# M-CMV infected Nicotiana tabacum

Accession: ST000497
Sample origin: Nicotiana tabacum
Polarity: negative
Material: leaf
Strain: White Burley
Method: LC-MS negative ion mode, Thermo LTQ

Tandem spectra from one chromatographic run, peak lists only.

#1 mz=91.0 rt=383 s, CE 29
strong (>30%): 90.8
medium (5-30%): 89.9

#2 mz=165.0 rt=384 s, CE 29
strong (>30%): 132.9 136.8 92.8 100.8 120.9 148.8 101.9 86.9
medium (5-30%): 147.0 165.0 74.8 73.9 99.8 118.7 103.0 134.0 135.8 132.0 145.8 119.9 60.8 83.9 91.8 114.8 75.9 84.8 117.9 135.1

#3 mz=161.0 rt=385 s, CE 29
strong (>30%): 130.8 132.9 96.8 88.8
medium (5-30%): 116.8 72.8 58.9 160.9 114.7 143.0 100.9 84.7 112.9 132.3 98.7 82.9 70.9 116.0
weak (<5%): 140.9 102.9 80.8 74.7 86.6 100.3 133.9

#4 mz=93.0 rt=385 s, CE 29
strong (>30%): 92.8
weak (<5%): 72.9

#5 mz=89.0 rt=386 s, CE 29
strong (>30%): 88.7
weak (<5%): 74.9

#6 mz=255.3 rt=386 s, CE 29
strong (>30%): 255.3 237.2
medium (5-30%): 236.4 223.1 222.2 210.3 155.0
weak (<5%): 197.3 238.2 240.6 185.1 219.0 215.8 234.1 207.9 247.0 212.3 241.3

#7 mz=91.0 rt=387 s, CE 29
strong (>30%): 90.7
weak (<5%): 70.9 73.0

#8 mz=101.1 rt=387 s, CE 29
strong (>30%): 100.8
weak (<5%): 72.8 81.9 55.1

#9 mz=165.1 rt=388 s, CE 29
strong (>30%): 132.8 137.0 92.8 120.8 100.8 101.8 133.9 135.9 149.1 73.8 147.0 74.8 86.8
medium (5-30%): 148.4 164.9 131.9 60.8 135.0 99.9 91.8 102.9 83.8 118.8 117.7 119.9 75.9 150.0 115.0

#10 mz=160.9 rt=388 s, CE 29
strong (>30%): 130.9 132.9 96.7 116.7 88.8
medium (5-30%): 72.8 100.9 160.9 142.9 84.7 112.9 58.7 114.8 98.9 82.7 70.7 132.3 128.8
weak (<5%): 102.9 80.6 86.8 115.8 124.7 74.9 129.9 140.8

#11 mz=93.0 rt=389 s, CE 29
strong (>30%): 92.8
weak (<5%): 72.1

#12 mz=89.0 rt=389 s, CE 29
strong (>30%): 88.7
medium (5-30%): 87.8

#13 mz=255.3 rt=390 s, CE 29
strong (>30%): 255.0
medium (5-30%): 237.3 210.8
weak (<5%): 233.0 155.9 236.0 238.1 88.6 170.7 242.6 225.1 231.9 212.6 240.8 229.0 230.7 221.9 186.1 234.4 160.9 227.1 222.9 174.9

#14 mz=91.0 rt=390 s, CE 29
strong (>30%): 90.7
weak (<5%): 58.9 59.9 75.9

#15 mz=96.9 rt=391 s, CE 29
strong (>30%): 96.6
weak (<5%): 52.6

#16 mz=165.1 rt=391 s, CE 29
strong (>30%): 136.9 132.8 120.9 101.8 100.9 133.8 93.0 148.9 147.0 135.9 164.9
medium (5-30%): 73.8 86.8 102.8 92.3 74.8 99.8 118.8 60.6 118.0 119.7 83.7 75.8 131.9 138.0 134.9 148.1 144.9

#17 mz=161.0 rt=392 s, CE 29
strong (>30%): 130.9 133.0 116.9 88.7
medium (5-30%): 100.8 58.8 96.8 72.9 160.9 84.9 132.4 112.8 114.9 98.8 143.0 115.9 102.8
weak (<5%): 129.0 80.9 87.0 141.9 82.9 141.0 109.9 97.7 70.9

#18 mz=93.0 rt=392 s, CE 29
strong (>30%): 92.8
weak (<5%): 73.9 61.9 73.0

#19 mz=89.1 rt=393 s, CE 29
strong (>30%): 88.7
weak (<5%): 58.9

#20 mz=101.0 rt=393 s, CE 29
strong (>30%): 100.7
weak (<5%): 72.9 81.9 91.9

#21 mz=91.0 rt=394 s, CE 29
strong (>30%): 90.8
medium (5-30%): 89.8

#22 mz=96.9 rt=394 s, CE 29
strong (>30%): 96.7
weak (<5%): 52.8

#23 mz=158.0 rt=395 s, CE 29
strong (>30%): 158.1
weak (<5%): 111.9 112.8 138.9 114.9 129.0 141.0

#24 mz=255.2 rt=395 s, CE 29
strong (>30%): 255.1
medium (5-30%): 237.1 210.9 229.0 246.1 196.1 241.0 224.9 249.0
weak (<5%): 236.1 247.7 244.9 154.9 229.9 192.1 238.2 215.0 208.9 150.2 111.1 183.8 211.9 227.1 195.3 194.1 234.4 140.9

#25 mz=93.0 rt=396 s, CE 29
strong (>30%): 92.8
weak (<5%): 73.9 73.1

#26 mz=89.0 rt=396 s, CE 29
strong (>30%): 88.7
weak (<5%): 75.0

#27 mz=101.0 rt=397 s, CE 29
strong (>30%): 100.8
weak (<5%): 81.8 72.8 73.9

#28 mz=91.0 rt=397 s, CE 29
strong (>30%): 90.8
weak (<5%): 75.9

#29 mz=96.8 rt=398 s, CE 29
strong (>30%): 96.6
weak (<5%): 52.7

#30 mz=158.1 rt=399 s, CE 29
strong (>30%): 158.0
weak (<5%): 111.7 139.0 112.9 96.9 129.0 140.8

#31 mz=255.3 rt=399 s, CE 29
strong (>30%): 255.3
medium (5-30%): 237.2 241.0 212.7 224.8 232.3 238.2 231.0 229.0 129.0
weak (<5%): 211.1 246.0 88.9 246.9 207.1 215.0 183.0 235.1 230.0 222.8 216.8 140.1 161.0 86.7 180.9

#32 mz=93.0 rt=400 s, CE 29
strong (>30%): 92.8
weak (<5%): 73.9 89.9

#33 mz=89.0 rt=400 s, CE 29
strong (>30%): 88.9
weak (<5%): 70.9

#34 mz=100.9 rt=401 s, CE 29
strong (>30%): 100.8
weak (<5%): 81.7 85.9

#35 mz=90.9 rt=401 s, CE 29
strong (>30%): 90.7
weak (<5%): 71.9

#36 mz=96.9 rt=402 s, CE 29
strong (>30%): 96.7
weak (<5%): 52.7

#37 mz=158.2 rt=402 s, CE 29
strong (>30%): 158.1
weak (<5%): 112.9 111.8 139.1 127.0 58.9 141.1

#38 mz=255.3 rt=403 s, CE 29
strong (>30%): 255.2 237.2
medium (5-30%): 244.8 236.5 226.3 191.1 227.0 212.9 193.1 179.1 238.2 215.0 242.1
weak (<5%): 166.1 225.0 235.1 125.0 210.3 199.4 167.7 212.2 242.8 234.1

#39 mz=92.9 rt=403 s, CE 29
strong (>30%): 92.8
medium (5-30%): 91.8

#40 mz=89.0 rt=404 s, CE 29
strong (>30%): 88.7
weak (<5%): 74.9

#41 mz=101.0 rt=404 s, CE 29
strong (>30%): 100.9
weak (<5%): 72.7 99.2

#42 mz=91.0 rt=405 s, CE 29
strong (>30%): 90.7
weak (<5%): 73.1

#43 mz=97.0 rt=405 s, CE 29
strong (>30%): 96.6
weak (<5%): 52.6

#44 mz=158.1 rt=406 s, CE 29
strong (>30%): 158.0
weak (<5%): 139.0 111.9 111.3 112.9 139.9 140.9

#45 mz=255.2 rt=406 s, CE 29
strong (>30%): 255.2
medium (5-30%): 237.1 214.8 183.4 241.9 231.9 212.1
weak (<5%): 249.8 234.4 172.1 224.7 150.9 180.1 222.1 241.0 161.0 193.3 138.0 179.0 228.8 240.0 248.7 236.2 88.7

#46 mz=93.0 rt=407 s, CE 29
strong (>30%): 92.8
weak (<5%): 60.9 60.0

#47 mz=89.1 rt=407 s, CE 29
strong (>30%): 88.7
weak (<5%): 74.9

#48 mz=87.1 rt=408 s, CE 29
strong (>30%): 86.8

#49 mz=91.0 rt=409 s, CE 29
strong (>30%): 90.8
weak (<5%): 59.0

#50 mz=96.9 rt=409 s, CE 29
strong (>30%): 96.7
weak (<5%): 52.7

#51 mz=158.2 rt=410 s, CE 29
strong (>30%): 158.1
weak (<5%): 112.8 138.8 111.9
